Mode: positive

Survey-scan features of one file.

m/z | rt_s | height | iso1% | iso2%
597.273 | 699 | 4.8e1 | - | -
632.150 | 699 | 2.8e1 | - | -
800.885 | 699 | 2.2e1 | - | -
801.361 | 699 | 1.4e1 | - | -
569.194 | 700 | 5.8e1 | - | -
544.242 | 700 | 4.2e1 | - | -
309.199 | 700 | 3.0e1 | - | -
553.244 | 700 | 3.0e1 | - | -
286.114 | 700 | 2.9e1 | - | -
405.239 | 700 | 2.2e1 | - | -
568.196 | 700 | 6.3e1 | - | -
511.224 | 700 | 5.5e1 | - | -
431.175 | 701 | 3.8e1 | - | -
619.238 | 701 | 3.7e1 | - | -
139.993 | 702 | 3.8e1 | - | -
280.226 | 702 | 3.4e1 | - | -
350.140 | 703 | 1.6e1 | - | -
338.265 | 704 | 2.6e1 | - | -
158.004 | 704 | 2.3e1 | - | -
504.250 | 705 | 1.5e1 | - | -
1103.470 | 706 | 2.2e1 | - | -
313.258 | 706 | 1.5e1 | - | -
184.987 | 707 | 3.0e1 | - | -
1103.697 | 707 | 1.4e1 | - | -
113.969 | 708 | 3.5e1 | - | -
454.271 | 708 | 7.5e1 | - | -
101.073 | 708 | 1.5e1 | - | -
280.225 | 709 | 3.8e1 | - | -
1103.222 | 709 | 1.4e1 | - | -
497.307 | 710 | 6.2e1 | - | -
839.425 | 710 | 1.9e1 | - | -
128.958 | 710 | 1.6e1 | - | -
145.959 | 710 | 1.5e1 | - | -
1102.739 | 710 | 1.5e1 | - | -
1103.720 | 710 | 1.5e1 | - | -
141.960 | 711 | 3.1e1 | - | -
508.247 | 711 | 2.3e1 | - | -
184.984 | 711 | 3.2e1 | - | -
561.154 | 712 | 1.7e1 | - | -
560.146 | 713 | 2.0e1 | - | -
